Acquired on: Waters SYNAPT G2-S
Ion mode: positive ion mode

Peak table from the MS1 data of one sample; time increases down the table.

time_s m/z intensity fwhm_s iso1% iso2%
35 239.139 2.7e3 3 - -
35 265.085 2.4e3 5 - -
35 255.134 2.4e3 5 - -
35 233.149 1.9e3 8 - -
35 260.113 1.7e3 4 - -
35 351.176 1.7e3 3 - -
35 170.081 1.3e3 3 - -
35 228.098 1.1e3 3 - -
35 247.128 1.1e3 4 - -
35 305.135 1.0e3 5 - -
35 147.113 1.0e3 6 - -
35 215.102 7.5e2 3 - -
35 194.048 7.0e2 10 - -
37 189.087 8.5e3 5 9 -
37 269.114 6.7e3 4 - -
37 110.060 5.7e3 3 - -
37 124.087 4.3e3 4 - -
37 186.022 3.8e3 7 - -
37 166.098 3.7e3 5 - -
37 353.112 3.6e3 3 - -
37 217.154 2.9e3 6 - -
37 101.060 2.4e3 8 - -
37 112.076 1.9e3 4 - -
37 211.107 1.9e3 4 - -
37 194.092 1.9e3 4 - -
37 291.155 1.8e3 6 - -
37 160.061 1.7e3 7 - -
37 140.082 1.6e3 4 - -
37 200.092 1.6e3 5 - -
37 333.163 1.4e3 4 - -
37 286.093 1.4e3 9 - -
37 218.102 9.9e2 6 - -
37 288.145 9.4e2 8 - -
37 227.065 8.9e2 7 - -
37 272.112 8.7e2 4 - -
37 241.032 7.5e2 19 - -
37 192.033 7.3e2 9 - -
37 109.076 6.9e2 10 - -
37 236.059 5.8e2 3 - -
37 290.928 5.4e2 7 - -
37 363.067 5.3e2 5 - -
37 303.166 5.2e2 6 - -
37 153.065 5.0e2 9 - -
37 112.022 4.3e2 4 - -
38 130.123 8.1e3 4 - -
38 268.946 5.8e3 6 - -
38 172.061 4.2e3 3 - -
38 252.972 3.3e3 7 - -
38 313.052 2.8e3 5 - -
38 265.114 2.6e3 5 - -
38 112.112 2.5e3 9 - -
38 138.091 2.3e3 3 - -
38 343.063 2.0e3 3 - -
38 261.144 2.0e3 3 - -
38 482.955 1.0e3 3 - -
38 158.027 8.2e2 4 - -
38 200.128 7.8e2 9 - -
38 270.944 7.1e2 7 - -
39 407.031 8.7e3 4 28 -
39 165.103 8.6e3 4 - -
39 136.062 6.3e3 3 - -
39 364.063 3.3e3 4 - -
39 152.057 2.9e3 3 - -
39 273.156 1.7e3 7 - -
39 444.987 1.5e3 4 - -
40 167.093 7.6e3 3 - -
40 230.990 7.3e3 4 - -
40 171.077 6.9e3 4 10 -
40 341.047 6.2e3 6 - -
40 250.038 3.5e3 6 - -
40 258.097 2.9e3 9 - -
40 334.144 2.7e3 4 - -
40 214.071 2.7e3 3 - -
40 195.076 2.6e3 4 - -
40 139.097 1.8e3 7 - -
40 257.150 1.7e3 5 - -
40 413.106 1.1e3 10 - -
40 146.027 9.5e2 6 - -
40 126.022 4.3e2 9 - -
41 507.061 7.0e3 3 - -
41 154.098 5.3e3 3 - -
41 429.079 3.4e3 4 - -
41 248.113 2.8e3 6 - -
41 269.053 2.5e3 5 - -
41 253.080 1.9e3 4 - -
41 287.135 1.8e3 8 - -
41 395.094 1.7e3 4 - -
41 305.133 1.0e3 7 - -
41 379.120 1.0e3 5 - -
41 226.155 9.6e2 5 - -
42 128.082 8.5e3 4 - -
42 269.124 8.3e3 3 - -
42 200.103 7.4e3 7 - -
42 337.089 6.7e3 4 - -
42 155.045 6.4e3 3 - -
42 321.115 6.3e3 4 - -
42 256.104 6.1e3 5 - -
42 185.092 5.3e3 4 - -
42 157.097 4.3e3 4 - -
42 189.124 3.8e3 4 - -
42 269.074 2.5e3 4 - -
42 111.056 2.5e3 6 - -
42 175.118 2.4e3 3 - -
42 227.139 2.3e3 6 - -
42 156.077 1.8e3 4 - -
42 394.073 1.4e3 7 - -
42 148.097 1.3e3 4 - -
42 196.107 1.2e3 5 - -
42 289.175 1.1e3 6 - -
42 178.086 8.9e2 15 - -
42 332.097 8.7e2 4 - -
42 289.139 7.0e2 12 - -
42 405.161 6.8e2 7 - -
42 274.092 4.5e2 12 - -
43 330.118 8.0e3 4 - -
43 156.066 7.6e3 3 - -
43 262.128 7.4e3 4 - -
43 302.086 7.1e3 4 - -
43 361.171 6.8e3 5 - -
43 258.108 6.7e3 5 - -
43 351.158 5.2e3 4 - -
43 142.086 5.2e3 3 - -
43 126.066 5.0e3 5 - -
43 223.108 4.8e3 4 - -
43 168.066 4.7e3 3 - -
43 172.097 4.4e3 4 - -
43 260.125 3.9e3 9 - -
43 203.139 3.2e3 4 - -
43 154.087 3.0e3 4 - -
43 219.134 3.0e3 6 - -
43 156.102 2.7e3 4 - -
43 152.071 2.7e3 4 - -
43 197.129 2.5e3 6 - -
43 244.118 2.5e3 7 - -
43 154.050 2.4e3 4 - -
43 124.040 2.0e3 5 - -
43 216.123 2.0e3 4 - -
43 242.114 1.9e3 6 - -
43 137.060 1.6e3 10 - -
43 239.103 1.2e3 5 - -
43 302.135 1.1e3 7 - -
43 190.108 1.1e3 11 - -
43 368.155 1.0e3 6 - -
43 307.079 9.1e2 5 - -
43 240.088 6.0e2 9 - -
43 244.093 5.0e2 11 - -
43 271.129 5.0e2 18 - -
43 163.060 4.3e2 13 - -
44 155.082 8.0e3 4 - -
44 364.063 7.7e3 4 - -
44 138.055 4.8e3 4 - -
44 267.097 3.5e3 3 - -
44 331.161 3.3e3 4 - -
44 408.053 2.7e3 6 - -
44 127.087 2.3e3 11 - -
44 276.107 2.3e3 8 - -
44 381.117 2.2e3 3 - -
44 453.124 2.1e3 5 19 -
44 243.098 2.1e3 6 - -
44 152.056 2.1e3 4 - -
44 365.142 2.0e3 5 - -
44 186.113 1.7e3 5 - -
44 112.087 1.7e3 6 - -
44 291.104 1.7e3 4 - -
44 406.182 1.6e3 6 - -
44 393.100 1.5e3 6 - -
44 226.119 1.3e3 13 - -
44 178.098 1.2e3 5 - -
44 203.103 1.2e3 4 - -
44 281.110 1.0e3 4 - -
44 108.044 9.5e2 5 - -
44 291.127 9.3e2 9 - -
44 168.076 8.7e2 7 - -
44 209.093 8.5e2 12 - -
44 268.129 8.4e2 9 - -
44 319.161 8.4e2 3 - -
44 136.038 6.8e2 16 - -
45 122.024 6.3e3 4 - -
45 112.040 5.3e3 5 - -
45 144.066 4.6e3 4 - -
45 289.055 3.0e3 5 - -
45 314.036 2.8e3 4 - -
45 140.034 2.7e3 6 - -
45 144.114 2.5e3 5 - -
45 329.142 1.7e3 3 - -
45 152.108 1.2e3 3 - -
45 298.093 1.1e3 4 - -
45 241.081 1.0e3 9 - -
45 369.057 9.7e2 5 - -
45 314.108 9.4e2 8 - -
45 313.139 8.4e2 5 - -
45 274.127 7.9e2 9 - -
45 292.140 6.7e2 12 - -
45 359.193 6.6e2 7 - -
45 159.029 6.2e2 12 - -
46 169.061 6.9e3 4 - -
46 122.060 6.1e3 5 - -
46 264.054 5.9e3 4 - -
46 179.118 4.9e3 6 - -
46 533.219 3.5e3 6 - -
